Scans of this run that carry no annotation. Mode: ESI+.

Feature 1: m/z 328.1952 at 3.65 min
(87.0438, 0.02)
(89.0594, 0.29)
(103.0386, 0.02)
(117.0542, 1.00)
(133.0853, 0.15)
(161.0803, 0.07)
(177.1112, 0.06)
(311.1687, 0.17)

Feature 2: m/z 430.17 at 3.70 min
(163.0743, 0.12)
(173.0956, 0.12)
(201.0896, 0.13)
(205.0853, 0.12)
(211.1112, 0.14)
(215.1058, 0.22)
(229.0852, 0.13)
(243.1006, 0.26)
(245.0796, 0.21)
(247.0958, 0.24)
(257.1158, 0.22)
(261.1117, 0.23)
(271.0954, 0.23)
(285.1112, 0.14)
(289.1040, 0.32)
(293.0999, 0.14)
(303.1212, 0.13)
(317.0995, 0.26)
(321.1313, 0.13)
(331.1160, 0.28)
(331.1496, 0.16)
(335.1111, 0.27)
(349.0893, 0.27)
(349.1265, 0.53)
(349.1619, 0.13)
(359.1089, 0.12)
(359.1472, 0.31)
(363.1068, 0.14)
(367.1354, 0.35)
(377.1168, 0.60)
(377.1646, 0.44)
(395.0928, 0.24)
(395.1324, 1.00)
(395.1707, 0.20)
(413.0975, 0.13)
(413.1424, 0.35)

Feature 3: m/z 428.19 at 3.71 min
(173.0952, 0.23)
(189.0900, 0.25)
(201.0899, 0.23)
(225.0905, 0.23)
(241.1215, 0.29)
(243.1010, 0.30)
(245.1156, 0.29)
(255.1000, 0.24)
(259.0956, 0.28)
(261.1114, 0.24)
(269.1158, 0.29)
(273.1112, 0.26)
(283.1306, 0.28)
(287.0898, 0.30)
(287.1258, 0.32)
(301.1050, 0.28)
(305.1006, 0.30)
(305.1379, 0.24)
(315.1212, 0.23)
(319.1166, 0.32)
(329.1001, 0.33)
(329.1369, 0.47)
(333.0943, 0.23)
(333.1325, 0.29)
(337.1269, 0.22)
(347.1112, 0.49)
(347.1472, 0.47)
(357.1300, 0.27)
(365.1183, 0.41)
(365.1581, 0.28)
(375.0989, 0.56)
(375.1454, 0.78)
(393.1102, 1.00)
(393.1608, 0.89)
(411.1191, 0.73)
(411.1678, 0.38)

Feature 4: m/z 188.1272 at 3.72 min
(83.0489, 0.71)
(88.0754, 0.38)
(100.0753, 0.11)
(118.0857, 1.00)
(125.0960, 0.02)
(128.1063, 0.07)
(153.0902, 0.02)
(170.1168, 0.50)
(188.1273, 0.10)

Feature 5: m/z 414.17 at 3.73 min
(185.0953, 0.18)
(213.0915, 0.16)
(215.1058, 0.16)
(217.0863, 0.20)
(217.1214, 0.17)
(219.1006, 0.16)
(227.1059, 0.26)
(231.1002, 0.21)
(245.1169, 0.20)
(255.1003, 0.17)
(257.1158, 0.18)
(259.0953, 0.18)
(259.1317, 0.10)
(273.1111, 0.34)
(287.1272, 0.22)
(291.1218, 0.17)
(301.1050, 0.23)
(305.1360, 0.20)
(315.1203, 0.41)
(315.1544, 0.12)
(319.1158, 0.25)
(333.0948, 0.20)
(333.1316, 0.49)
(337.1266, 0.10)
(343.1169, 0.25)
(347.1107, 0.16)
(351.1051, 0.29)
(351.1428, 0.28)
(361.0887, 0.11)
(361.1268, 0.65)
(361.1644, 0.24)
(379.0986, 0.32)
(379.1374, 1.00)
(379.1762, 0.10)
(397.1084, 0.20)
(397.1512, 0.73)

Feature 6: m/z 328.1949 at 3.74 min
(87.0437, 0.02)
(89.0594, 0.26)
(117.0541, 1.00)
(133.0853, 0.15)
(161.0802, 0.08)
(177.1114, 0.05)
(311.1683, 0.16)

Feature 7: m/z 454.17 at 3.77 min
(151.0384, 0.12)
(153.0534, 0.11)
(203.1065, 0.14)
(213.0899, 0.12)
(239.1068, 0.12)
(241.1204, 0.24)
(243.1012, 0.12)
(253.1213, 0.13)
(255.1009, 0.12)
(267.1004, 0.14)
(271.0956, 0.15)
(271.1306, 0.13)
(285.1100, 0.12)
(303.1236, 0.11)
(311.1256, 0.12)
(313.1058, 0.22)
(313.1414, 0.11)
(327.1201, 0.14)
(327.1561, 0.12)
(329.1355, 0.25)
(331.1168, 0.39)
(345.1308, 0.24)
(355.1169, 0.34)
(355.1523, 0.27)
(359.1110, 0.13)
(373.1263, 0.35)
(373.1667, 0.13)
(383.1073, 0.12)
(383.1478, 0.29)
(391.1383, 0.43)
(401.1166, 0.67)
(401.1596, 0.36)
(419.1285, 1.00)
(419.1734, 0.38)
(437.1399, 0.80)
(447.3439, 0.15)

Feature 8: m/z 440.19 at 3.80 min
(125.0594, 0.11)
(173.0954, 0.20)
(201.0904, 0.10)
(227.1052, 0.17)
(229.0852, 0.21)
(253.1214, 0.10)
(255.1012, 0.16)
(267.1367, 0.18)
(269.1162, 0.10)
(271.0948, 0.11)
(273.1111, 0.17)
(287.1271, 0.10)
(299.0902, 0.18)
(299.1259, 0.21)
(313.1058, 0.16)
(313.1408, 0.24)
(315.1208, 0.19)
(317.1012, 0.15)
(323.1258, 0.21)
(327.1216, 0.22)
(331.1166, 0.17)
(341.1372, 0.35)
(345.1321, 0.28)
(359.1081, 0.33)
(359.1476, 0.30)
(363.1060, 0.18)
(369.1314, 0.26)
(377.1202, 0.28)
(377.1588, 0.27)
(387.1031, 0.22)
(387.1429, 0.69)
(387.1812, 0.14)
(405.1147, 0.65)
(405.1606, 1.00)
(423.1172, 0.39)
(423.1664, 0.38)

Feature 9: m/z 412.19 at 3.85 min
(173.0953, 0.26)
(175.0744, 0.26)
(199.1108, 0.15)
(201.0900, 0.32)
(215.1052, 0.15)
(219.1009, 0.24)
(225.0904, 0.23)
(227.1052, 0.28)
(243.1014, 0.24)
(245.1170, 0.14)
(271.0955, 0.34)
(271.1328, 0.24)
(273.1109, 0.15)
(275.0897, 0.14)
(285.1107, 0.24)
(285.1459, 0.15)
(287.1257, 0.22)
(289.1058, 0.29)
(299.1259, 0.24)
(303.1218, 0.39)
(313.1044, 0.33)
(313.1416, 0.41)
(317.1003, 0.36)
(317.1357, 0.27)
(331.1153, 0.55)
(331.1537, 0.48)
(335.1121, 0.29)
(341.1374, 0.26)
(349.1267, 0.54)
(349.1633, 0.27)
(359.1123, 0.55)
(359.1468, 0.64)
(377.1183, 1.00)
(377.1651, 0.60)
(395.1292, 0.95)
(395.1736, 0.28)

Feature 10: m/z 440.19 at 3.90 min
(211.1114, 0.08)
(217.0851, 0.11)
(227.1060, 0.09)
(239.1051, 0.10)
(255.1007, 0.09)
(255.1365, 0.08)
(257.1171, 0.08)
(267.1371, 0.09)
(269.1516, 0.08)
(271.0959, 0.09)
(271.1301, 0.08)
(279.1353, 0.08)
(281.1163, 0.11)
(285.1114, 0.09)
(295.1317, 0.13)
(297.1466, 0.19)
(299.1257, 0.10)
(313.1048, 0.10)
(313.1423, 0.11)
(317.1369, 0.08)
(323.1264, 0.09)
(327.1216, 0.13)
(331.1519, 0.12)
(341.1371, 0.33)
(343.1528, 0.09)
(359.1106, 0.10)
(359.1488, 0.16)
(369.1312, 0.22)
(377.1164, 0.14)
(377.1595, 0.09)
(387.1040, 0.08)
(387.1430, 0.51)
(405.1147, 0.19)
(405.1570, 1.00)
(423.1206, 0.17)
(423.1714, 0.48)

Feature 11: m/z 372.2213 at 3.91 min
(87.0438, 0.02)
(89.0594, 0.30)
(117.0542, 1.00)
(133.0854, 0.22)
(161.0802, 0.11)
(177.1118, 0.06)
(319.1161, 0.02)
(337.1271, 0.05)
(355.1382, 0.03)
(355.1950, 0.10)

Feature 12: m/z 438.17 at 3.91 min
(83.0489, 0.12)
(151.0746, 0.12)
(163.0745, 0.10)
(213.0904, 0.13)
(225.1258, 0.12)
(227.1062, 0.13)
(241.1213, 0.11)
(243.1007, 0.24)
(245.0781, 0.11)
(255.1013, 0.10)
(269.1156, 0.15)
(273.1118, 0.13)
(283.0955, 0.13)
(283.1315, 0.13)
(297.1111, 0.15)
(299.1272, 0.11)
(301.1043, 0.11)
(311.1262, 0.23)
(313.1436, 0.14)
(315.1202, 0.12)
(339.1208, 0.11)
(339.1582, 0.10)
(343.1159, 0.25)
(357.0941, 0.12)
(357.1320, 0.42)
(357.1698, 0.14)
(361.1267, 0.16)
(367.1547, 0.11)
(375.1424, 0.35)
(385.1247, 0.32)
(385.1644, 0.29)
(403.0934, 0.14)
(403.1357, 1.00)
(403.1770, 0.30)
(420.1230, 0.28)
(421.1504, 0.50)

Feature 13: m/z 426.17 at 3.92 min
(159.0797, 0.22)
(213.1262, 0.18)
(215.1052, 0.18)
(227.1057, 0.22)
(229.1215, 0.18)
(239.1054, 0.28)
(243.0997, 0.19)
(255.0999, 0.18)
(257.0801, 0.18)
(257.1158, 0.27)
(267.1005, 0.20)
(271.0949, 0.22)
(273.1100, 0.19)
(285.1107, 0.40)
(287.1252, 0.19)
(299.1265, 0.24)
(303.0866, 0.15)
(303.1225, 0.25)
(313.1058, 0.21)
(317.1361, 0.22)
(327.1215, 0.31)
(327.1562, 0.13)
(331.1157, 0.28)
(345.1312, 0.71)
(349.1283, 0.18)
(355.1167, 0.19)
(355.1524, 0.21)
(363.1059, 0.28)
(363.1422, 0.38)
(373.1261, 0.72)
(373.1651, 0.35)
(391.0990, 0.25)
(391.1375, 1.00)
(391.1765, 0.29)
(409.1082, 0.26)
(409.1504, 0.91)

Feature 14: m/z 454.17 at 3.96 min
(175.0744, 0.23)
(177.0904, 0.21)
(201.0908, 0.19)
(205.0852, 0.25)
(213.0909, 0.23)
(215.1057, 0.19)
(225.1264, 0.20)
(227.1058, 0.27)
(239.1066, 0.20)
(243.0998, 0.23)
(255.1011, 0.21)
(281.1163, 0.22)
(283.1308, 0.13)
(285.1095, 0.22)
(299.1237, 0.16)
(313.1052, 0.32)
(313.1431, 0.24)
(327.1210, 0.22)
(331.1160, 0.23)
(341.1000, 0.20)
(341.1382, 0.21)
(345.1315, 0.25)
(355.1161, 0.32)
(355.1545, 0.29)
(359.1111, 0.24)
(373.1244, 0.45)
(373.1641, 0.19)
(377.1215, 0.22)
(383.1474, 0.23)
(391.1339, 0.44)
(401.1153, 0.58)
(401.1595, 0.36)
(419.1266, 1.00)
(419.1732, 0.39)
(437.1369, 0.58)
(447.3451, 0.19)

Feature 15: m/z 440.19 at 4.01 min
(159.0800, 0.20)
(173.0955, 0.19)
(185.0951, 0.21)
(189.0898, 0.22)
(227.1060, 0.25)
(229.0846, 0.20)
(229.1213, 0.25)
(257.1160, 0.25)
(269.1155, 0.20)
(271.0948, 0.21)
(271.1320, 0.21)
(281.1151, 0.24)
(295.1297, 0.18)
(297.1101, 0.21)
(297.1466, 0.18)
(299.0896, 0.22)
(299.1266, 0.34)
(313.1045, 0.28)
(313.1414, 0.26)
(317.1366, 0.27)
(327.1218, 0.25)
(331.1156, 0.28)
(341.1372, 0.32)
(345.1318, 0.28)
(359.1105, 0.31)
(359.1478, 0.46)
(369.1306, 0.22)
(377.1189, 0.47)
(377.1597, 0.26)
(387.1031, 0.32)
(387.1434, 0.61)
(387.1811, 0.15)
(405.1053, 0.74)
(405.1600, 1.00)
(423.1154, 0.56)
(423.1751, 0.55)

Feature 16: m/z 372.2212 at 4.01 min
(87.0438, 0.02)
(89.0594, 0.26)
(117.0541, 1.00)
(133.0853, 0.22)
(161.0802, 0.12)
(177.1114, 0.06)
(319.1159, 0.02)
(337.1268, 0.04)
(355.1379, 0.02)
(355.1952, 0.13)

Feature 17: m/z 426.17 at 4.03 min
(173.0957, 0.17)
(213.0909, 0.15)
(215.1056, 0.20)
(227.1055, 0.17)
(229.0852, 0.16)
(241.0845, 0.16)
(243.1013, 0.21)
(261.1101, 0.17)
(267.1006, 0.21)
(271.0952, 0.22)
(273.1112, 0.16)
(275.1265, 0.21)
(283.1310, 0.17)
(285.1112, 0.26)
(299.1286, 0.27)
(301.1058, 0.17)
(301.1408, 0.15)
(313.1040, 0.19)
(317.1012, 0.16)
(317.1367, 0.21)
(327.1203, 0.39)
(327.1578, 0.14)
(329.1371, 0.17)
(331.1166, 0.25)
(345.0956, 0.17)
(345.1318, 0.53)
(345.1688, 0.15)
(355.1151, 0.16)
(363.1045, 0.20)
(363.1431, 0.45)
(373.1251, 0.55)
(373.1636, 0.26)
(391.0988, 0.17)
(391.1363, 1.00)
(391.1764, 0.28)
(409.1485, 0.76)

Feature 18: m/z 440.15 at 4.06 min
(125.0588, 0.19)
(175.0747, 0.19)
(187.1108, 0.21)
(191.0695, 0.21)
(205.0859, 0.20)
(213.1263, 0.19)
(215.1051, 0.20)
(225.0904, 0.19)
(227.1059, 0.28)
(229.0849, 0.21)
(255.1000, 0.19)
(269.1161, 0.22)
(271.0945, 0.21)
(273.1111, 0.22)
(285.1096, 0.22)
(287.1267, 0.21)
(313.1041, 0.25)
(313.1408, 0.25)
(317.1367, 0.21)
(331.1150, 0.22)
(331.1522, 0.20)
(341.1368, 0.37)
(345.1320, 0.26)
(359.1084, 0.43)
(359.1486, 0.51)
(369.1305, 0.30)
(377.1202, 0.32)
(377.1613, 0.51)
(387.1031, 0.26)
(387.1440, 0.62)
(405.1061, 0.71)
(405.1587, 1.00)
(422.1452, 0.22)
(423.1253, 0.56)
(423.1749, 0.39)
(440.1487, 0.39)

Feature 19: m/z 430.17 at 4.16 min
(159.0799, 0.21)
(161.0957, 0.23)
(201.0907, 0.21)
(217.0857, 0.22)
(219.1010, 0.13)
(229.0862, 0.19)
(233.0805, 0.23)
(245.1157, 0.22)
(257.1158, 0.30)
(261.1110, 0.24)
(271.1316, 0.13)
(285.1109, 0.25)
(289.1053, 0.32)
(299.0920, 0.17)
(299.1249, 0.13)
(303.1212, 0.26)
(307.1153, 0.21)
(317.1001, 0.25)
(317.1355, 0.24)
(321.1314, 0.21)
(331.1150, 0.22)
(331.1518, 0.22)
(335.1101, 0.24)
(335.1473, 0.21)
(349.1264, 0.60)
(349.1640, 0.20)
(359.1110, 0.21)
(359.1504, 0.44)
(363.1067, 0.21)
(367.0985, 0.24)
(367.1368, 0.41)
(377.1195, 0.70)
(377.1600, 0.48)
(395.1298, 1.00)
(395.1710, 0.42)
(413.1408, 0.54)

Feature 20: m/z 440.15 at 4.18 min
(211.1118, 0.17)
(213.0902, 0.18)
(227.1063, 0.18)
(243.1005, 0.25)
(255.1005, 0.19)
(255.1373, 0.19)
(257.1165, 0.30)
(271.0956, 0.20)
(271.1311, 0.29)
(273.1123, 0.20)
(289.1054, 0.19)
(295.1310, 0.21)
(297.1099, 0.18)
(299.1265, 0.29)
(313.1403, 0.26)
(317.1015, 0.18)
(317.1368, 0.24)
(327.1208, 0.24)
(331.1160, 0.25)
(331.1523, 0.18)
(341.0993, 0.20)
(341.1374, 0.33)
(341.1742, 0.20)
(345.1321, 0.32)
(359.1106, 0.28)
(359.1475, 0.53)
(369.1314, 0.26)
(377.1190, 0.36)
(377.1599, 0.22)
(387.1409, 0.68)
(387.1808, 0.22)
(405.1138, 0.63)
(405.1581, 1.00)
(423.1249, 0.39)
(423.1733, 0.38)
(440.1509, 0.27)

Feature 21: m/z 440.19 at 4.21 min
(135.0799, 0.16)
(175.0744, 0.19)
(201.0897, 0.16)
(211.1108, 0.16)
(227.1054, 0.17)
(229.1214, 0.23)
(231.1007, 0.17)
(243.1006, 0.17)
(253.1213, 0.16)
(255.1361, 0.18)
(257.1159, 0.19)
(269.1156, 0.24)
(271.1317, 0.18)
(285.1102, 0.24)
(295.1309, 0.18)
(299.1261, 0.29)
(313.1416, 0.23)
(317.1359, 0.25)
(327.1204, 0.16)
(331.1148, 0.16)
(341.1005, 0.16)
(341.1375, 0.32)
(345.0944, 0.19)
(345.1320, 0.24)
(359.1104, 0.30)
(359.1479, 0.42)
(369.1315, 0.19)
(377.1146, 0.34)
(377.1638, 0.34)
(387.0959, 0.26)
(387.1432, 0.66)
(387.1815, 0.16)
(405.1137, 0.52)
(405.1576, 1.00)
(423.1245, 0.41)
(423.1740, 0.35)

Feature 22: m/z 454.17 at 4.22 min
(163.0747, 0.31)
(175.0746, 0.29)
(189.0903, 0.29)
(215.1062, 0.32)
(231.1004, 0.25)
(239.1051, 0.35)
(241.1220, 0.25)
(243.1015, 0.28)
(257.1162, 0.28)
(267.0999, 0.36)
(271.0953, 0.31)
(271.1311, 0.29)
(283.1317, 0.29)
(285.1119, 0.28)
(295.1310, 0.27)
(297.1101, 0.26)
(299.1260, 0.36)
(313.1051, 0.27)
(327.1205, 0.39)
(331.1154, 0.28)
(331.1533, 0.25)
(341.1359, 0.26)
(345.1314, 0.30)
(355.1154, 0.33)
(355.1535, 0.42)
(359.1102, 0.44)
(359.1490, 0.35)
(373.1236, 0.68)
(373.1683, 0.47)
(383.1471, 0.33)
(391.1350, 0.69)
(401.1130, 0.60)
(401.1657, 0.54)
(419.1223, 1.00)
(419.1804, 0.70)
(437.1352, 1.00)

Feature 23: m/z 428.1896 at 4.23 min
(159.0799, 0.20)
(163.0749, 0.22)
(173.0954, 0.21)
(177.0905, 0.19)
(189.0902, 0.21)
(203.0691, 0.20)
(227.1063, 0.23)
(231.1002, 0.27)
(241.1216, 0.21)
(243.1006, 0.22)
(245.1154, 0.21)
(255.1003, 0.24)
(257.1156, 0.20)
(257.1496, 0.20)
(273.1097, 0.20)
(287.0899, 0.21)
(287.1261, 0.38)
(297.1108, 0.22)
(301.1040, 0.24)
(301.1401, 0.26)
(311.1256, 0.24)
(315.1208, 0.31)
(329.1364, 0.42)
(333.1319, 0.25)
(347.1105, 0.32)
(347.1478, 0.59)
(357.1324, 0.32)
(365.1209, 0.51)
(365.1595, 0.24)
(375.1004, 0.33)
(375.1426, 0.75)
(375.1805, 0.24)
(393.1075, 0.72)
(393.1584, 1.00)
(411.1242, 0.32)
(411.1694, 0.43)

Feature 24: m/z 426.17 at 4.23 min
(99.0436, 0.15)
(173.0954, 0.14)
(201.0903, 0.14)
(213.1268, 0.14)
(229.1213, 0.15)
(231.1009, 0.15)
(241.1216, 0.17)
(243.1366, 0.16)
(253.1208, 0.15)
(257.1163, 0.20)
(261.1104, 0.15)
(271.1313, 0.21)
(275.1273, 0.14)
(283.1310, 0.14)
(285.1102, 0.20)
(285.1468, 0.17)
(299.1264, 0.23)
(301.1412, 0.16)
(303.1206, 0.22)
(313.1047, 0.20)
(317.1363, 0.17)
(327.1206, 0.18)
(327.1577, 0.19)
(331.1159, 0.25)
(345.1314, 0.36)
(345.1707, 0.18)
(349.1260, 0.17)
(355.1154, 0.14)
(355.1525, 0.15)
(363.1034, 0.15)
(363.1435, 0.42)
(373.1249, 0.43)
(373.1660, 0.32)
(391.1353, 1.00)
(391.1761, 0.36)
(409.1482, 0.77)

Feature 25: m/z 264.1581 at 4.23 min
(83.0854, 0.04)
(100.1116, 0.50)
(165.0540, 1.00)
(264.1581, 0.59)

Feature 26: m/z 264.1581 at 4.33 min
(83.0853, 0.05)
(91.0538, 0.03)
(100.1116, 0.52)
(165.0539, 1.00)
(264.1581, 0.54)

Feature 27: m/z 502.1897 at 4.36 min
(99.0438, 0.79)
(109.0645, 0.44)
(125.0591, 0.39)
(135.0797, 0.48)
(149.0591, 0.35)
(151.0746, 0.47)
(153.0545, 0.46)
(161.0956, 0.33)
(167.0699, 0.80)
(173.0954, 0.42)
(175.0743, 0.39)
(179.0697, 0.42)
(191.0691, 0.41)
(193.0843, 0.43)
(203.0692, 0.46)
(219.1005, 0.39)
(229.0847, 0.41)
(231.1012, 0.39)
(233.0806, 0.43)
(241.0855, 0.37)
(243.0997, 0.78)
(273.1092, 0.37)
(299.1252, 0.34)
(301.1046, 0.38)
(317.1003, 0.36)
(319.1163, 0.42)
(327.1190, 0.37)
(343.1158, 0.39)
(361.1256, 0.38)
(389.1228, 0.80)
(393.1137, 0.40)
(403.1379, 0.39)
(407.1315, 0.98)
(431.1308, 0.40)
(449.1427, 0.40)
(467.1571, 1.00)

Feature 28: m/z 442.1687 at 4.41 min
(167.0695, 0.20)
(175.0744, 0.21)
(179.0694, 0.18)
(189.0902, 0.20)
(217.0851, 0.21)
(227.1053, 0.22)
(231.1004, 0.21)
(241.0844, 0.18)
(245.1154, 0.19)
(269.1156, 0.22)
(271.1308, 0.19)
(273.1104, 0.25)
(287.1255, 0.25)
(301.1058, 0.34)
(301.1413, 0.22)
(315.1202, 0.30)
(319.1154, 0.28)
(329.1369, 0.22)
(333.1308, 0.30)
(343.1164, 0.24)
(343.1530, 0.33)
(347.1107, 0.29)
(347.1472, 0.19)
(361.1253, 0.50)
(361.1649, 0.36)
(365.1206, 0.21)
(371.1476, 0.42)
(379.1355, 0.60)
(389.1136, 0.50)
(389.1635, 0.54)
(393.1163, 0.21)
(407.1247, 1.00)
(407.1699, 0.64)
(425.1358, 0.60)
(425.1858, 0.23)
(442.1677, 0.46)

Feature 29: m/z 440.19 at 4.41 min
(189.0900, 0.20)
(199.1111, 0.18)
(211.1107, 0.20)
(215.1061, 0.15)
(227.1061, 0.16)
(239.1058, 0.15)
(241.1214, 0.16)
(243.1001, 0.18)
(253.1216, 0.16)
(267.1008, 0.15)
(271.0952, 0.15)
(271.1310, 0.16)
(283.1310, 0.15)
(285.1098, 0.22)
(297.1468, 0.17)
(299.0904, 0.16)
(299.1259, 0.31)
(313.1047, 0.20)
(313.1410, 0.17)
(327.1207, 0.23)
(331.1536, 0.16)
(341.1375, 0.31)
(345.1326, 0.25)
(359.1098, 0.18)
(359.1472, 0.40)
(363.1410, 0.15)
(369.1312, 0.20)
(377.1145, 0.26)
(377.1634, 0.33)
(387.1035, 0.15)
(387.1417, 0.60)
(387.1805, 0.15)
(405.1121, 0.25)
(405.1555, 1.00)
(423.1232, 0.28)
(423.1716, 0.38)

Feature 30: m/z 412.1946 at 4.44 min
(173.0960, 0.20)
(199.1112, 0.20)
(225.1270, 0.19)
(229.0855, 0.18)
(229.1221, 0.20)
(243.1009, 0.18)
(253.1210, 0.23)
(257.1155, 0.26)
(271.0954, 0.25)
(271.1313, 0.26)
(275.0896, 0.19)
(285.1100, 0.19)
(285.1464, 0.25)
(287.1263, 0.19)
(289.1074, 0.22)
(295.1301, 0.22)
(299.0895, 0.18)
(303.1208, 0.33)
(313.1053, 0.18)
(313.1416, 0.45)
(317.1018, 0.24)
(317.1372, 0.32)
(331.1156, 0.42)
(331.1523, 0.49)
(335.1104, 0.24)
(335.1483, 0.17)
(341.1371, 0.26)
(349.1246, 0.45)
(349.1637, 0.29)
(359.1103, 0.36)
(359.1478, 0.71)
(363.1060, 0.18)
(377.1155, 0.74)
(377.1629, 1.00)
(395.1268, 0.72)
(395.1790, 0.39)

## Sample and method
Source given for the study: environmental samples
MS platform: Q Exactive
Extract: solid phase extraction (PPL), methanol
Method: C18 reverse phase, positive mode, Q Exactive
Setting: Amazon rain-forest soil
Material: soil dissolved organic matter
Data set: Soil DOM
Tags: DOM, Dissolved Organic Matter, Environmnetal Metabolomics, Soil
